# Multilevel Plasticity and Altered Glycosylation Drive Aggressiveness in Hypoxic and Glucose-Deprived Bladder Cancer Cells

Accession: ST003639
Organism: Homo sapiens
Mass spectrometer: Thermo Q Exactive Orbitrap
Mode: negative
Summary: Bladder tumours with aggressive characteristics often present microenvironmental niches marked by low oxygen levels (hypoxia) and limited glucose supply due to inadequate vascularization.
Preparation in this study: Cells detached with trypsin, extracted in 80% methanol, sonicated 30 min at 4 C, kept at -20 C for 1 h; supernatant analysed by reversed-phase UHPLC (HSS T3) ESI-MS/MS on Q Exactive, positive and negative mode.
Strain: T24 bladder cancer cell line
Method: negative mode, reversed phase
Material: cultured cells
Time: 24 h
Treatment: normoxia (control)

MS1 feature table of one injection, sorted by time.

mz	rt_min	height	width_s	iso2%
135.901	15.95	1.2e5	34	-
356.844	15.95	1.1e5	61	-
445.814	15.95	1.1e5	50	-
97.959	15.95	7.3e4	9	-
202.009	15.95	6.9e4	29	-
395.782	15.97	5.0e5	34	-
338.833	15.97	2.2e5	42	-
408.812	15.97	1.7e5	50	-
515.776	15.97	1.3e5	38	-
469.782	15.97	1.1e5	30	-
388.817	15.97	8.1e4	28	-
424.785	15.99	4.2e5	41	-
367.787	15.99	2.6e5	34	-
366.829	15.99	1.8e5	24	-
440.830	15.99	1.1e5	18	-
414.757	15.99	9.5e4	37	-
380.817	15.99	9.2e4	21	-
165.902	15.99	8.2e4	14	-
497.793	15.99	7.6e4	10	-
270.823	15.99	7.3e4	9	-
408.792	15.99	7.2e4	9	-
313.814	16.02	5.9e5	57	-
177.941	16.02	2.2e5	37	-
296.865	16.02	1.9e5	29	-
295.844	16.02	1.8e5	41	-
150.977	16.02	1.6e5	12	-
207.941	16.02	1.2e5	35	-
391.803	16.02	1.1e5	38	-
121.906	16.02	9.3e4	51	-
234.930	16.02	7.4e4	12	-
273.868	16.04	3.2e5	28	-
153.912	16.04	3.0e5	57	-
301.863	16.04	2.4e5	41	-
276.859	16.04	2.4e5	37	-
286.898	16.04	1.8e5	55	-
208.931	16.04	1.7e5	39	-
169.898	16.04	1.5e5	39	-
244.885	16.04	1.4e5	58	-
155.909	16.04	1.2e5	55	-
203.859	16.04	1.2e5	51	-
281.876	16.04	1.1e5	39	-
541.712	16.04	1.1e5	37	-
441.775	16.04	9.9e4	51	-
496.789	16.04	9.8e4	32	-
311.819	16.04	9.4e4	28	-
198.881	16.04	9.1e4	47	-
412.772	16.04	8.4e4	25	-
419.749	16.04	8.2e4	16	-
159.930	16.04	7.3e4	24	-
498.786	16.06	2.6e5	37	-
393.787	16.06	1.1e5	31	-
164.947	16.06	1.0e5	58	-
395.831	16.06	9.5e4	38	-
422.790	16.06	8.4e4	17	-
386.762	16.06	8.3e4	14	-
385.754	16.06	7.4e4	11	-
179.004	16.08	1.5e5	10	-
171.904	16.08	1.1e5	90	-
526.749	16.08	1.0e5	49	-
390.796	16.08	9.3e4	21	-
212.897	16.08	8.8e4	41	-
346.803	16.08	7.2e4	34	-
180.940	16.08	6.3e4	12	-
179.040	16.10	2.2e5	28	-
178.913	16.10	1.5e5	16	-
274.876	16.10	1.1e5	46	-
207.923	16.10	1.1e5	66	-
391.791	16.10	1.0e5	86	-
309.870	16.10	8.5e4	8	-
280.880	16.10	7.5e4	12	-
247.840	16.13	3.3e5	34	-
343.847	16.13	3.3e5	66	-
268.826	16.13	2.1e5	35	-
302.821	16.13	1.9e5	30	-
211.893	16.13	1.4e5	30	-
194.928	16.13	1.3e5	51	-
151.032	16.13	8.5e4	28	-
98.963	16.13	8.5e4	34	-
447.744	16.13	7.3e4	12	-
242.888	16.15	4.4e5	54	-
330.816	16.15	3.7e5	35	-
175.978	16.15	1.5e5	31	-
245.860	16.15	1.2e5	46	-
183.877	16.15	1.1e5	47	-
248.848	16.15	1.1e5	58	-
230.878	16.15	8.7e4	22	-
167.882	16.15	8.6e4	41	-
96.962	16.15	7.8e4	22	-
135.912	16.15	6.9e4	11	-
330.804	16.15	5.8e4	13	-
218.886	16.17	1.6e5	46	-
358.811	16.17	1.6e5	41	-
152.035	16.17	7.2e4	30	-
222.898	16.17	6.1e4	13	-
381.801	16.19	8.8e4	21	-
484.715	16.19	6.5e4	7	-
204.932	16.21	1.8e5	26	-
278.881	16.21	8.7e4	41	-
310.872	16.21	7.2e4	12	-
231.854	16.24	1.0e5	59	-
408.792	16.28	6.6e4	40	-
142.875	16.30	9.6e4	108	-
233.880	16.30	8.1e4	71	-
521.776	16.30	7.2e4	33	-
146.024	16.30	6.9e4	40	-
165.902	16.30	6.5e4	34	-
379.822	16.30	5.8e4	9	-
248.914	16.32	6.7e4	29	-
210.941	16.32	6.5e4	24	-
482.814	16.34	7.3e4	49	-
316.872	16.34	5.9e4	8	-
275.918	16.37	6.4e4	70	-
212.930	16.39	9.7e4	73	-
263.867	16.39	8.3e4	24	-
289.855	16.39	6.7e4	45	-
218.964	16.41	6.7e4	25	-
178.971	16.43	2.2e5	5	-
436.818	16.45	6.6e4	30	-
252.904	16.45	6.2e4	34	-
92.919	16.50	5.9e4	9	-
212.916	16.52	6.5e4	11	-
198.907	16.52	5.6e4	13	-
184.963	16.54	6.1e4	17	-
135.901	16.57	7.3e4	16	-
178.953	16.59	7.5e4	7	-
322.853	16.59	5.8e4	26	-
179.003	16.61	1.3e5	42	-
176.962	16.61	1.1e5	7	-
96.962	16.61	5.5e4	13	-
310.872	16.63	9.1e4	37	-
265.916	16.63	6.4e4	17	-
309.869	16.65	6.0e4	28	-
359.818	16.68	6.9e4	45	-
104.920	16.68	5.4e4	9	-
212.897	16.70	5.7e4	8	-
454.820	16.70	5.4e4	19	-
176.962	16.72	9.7e4	5	-
379.822	16.74	6.2e4	26	-
303.785	16.74	6.0e4	12	-
179.005	16.76	1.1e5	15	-
469.799	16.76	6.9e4	52	-
136.872	16.76	6.8e4	12	-
354.893	16.76	5.9e4	17	-
295.833	16.76	5.5e4	8	-
151.032	16.81	6.5e4	29	-
316.828	16.81	5.3e4	12	-
178.953	16.83	1.2e5	15	-
328.887	16.83	6.3e4	22	-
583.746	16.83	6.2e4	8	-
272.884	16.83	5.4e4	17	-
100.953	16.83	5.1e4	12	-
365.885	16.85	7.3e4	12	-
121.906	16.87	5.5e4	17	-
190.858	16.90	6.5e4	12	-
280.880	16.90	5.6e4	19	-
274.876	16.90	5.6e4	17	-
186.930	16.90	4.7e4	8	-
150.933	16.92	7.0e4	28	-
145.862	16.92	6.0e4	25	-
313.823	16.92	5.5e4	8	-
150.989	16.94	7.1e4	11	-
244.914	16.94	6.4e4	12	-
232.880	16.94	5.9e4	20	-
176.979	16.94	5.9e4	24	-
269.834	16.94	5.4e4	17	-
178.912	16.96	1.1e5	11	-
172.830	16.96	6.7e4	9	-
521.776	16.98	7.2e4	20	-
454.805	16.98	5.6e4	13	-
150.947	16.98	5.5e4	15	-
294.886	16.98	5.4e4	7	-
178.971	17.01	1.8e5	8	-
363.894	17.01	5.5e4	7	-
295.833	17.03	5.9e4	8	-
146.024	17.03	5.1e4	7	-
307.891	17.05	8.4e4	25	-
320.903	17.05	6.3e4	30	-
178.924	17.09	7.2e4	18	-
322.864	17.09	6.2e4	15	-
186.864	17.09	5.7e4	41	-
150.971	17.12	1.9e5	15	-
174.942	17.12	1.4e5	16	-
96.954	17.12	1.2e5	15	-
146.928	17.12	8.4e4	13	-
190.913	17.12	8.4e4	13	-
190.859	17.12	8.2e4	53	-
197.886	17.14	7.5e4	22	-
174.948	17.14	7.3e4	49	-
145.050	17.14	6.5e4	25	-
178.991	17.16	4.7e5	16	-
178.962	17.16	3.5e5	15	-
178.970	17.16	2.2e5	41	-
150.992	17.16	1.9e5	13	-
174.969	17.16	1.4e5	16	-
96.965	17.16	1.2e5	16	-
146.948	17.16	9.2e4	13	-
190.944	17.16	8.6e4	12	-
214.898	17.16	7.5e4	11	-
224.928	17.16	7.0e4	11	-
207.949	17.18	1.2e5	17	-
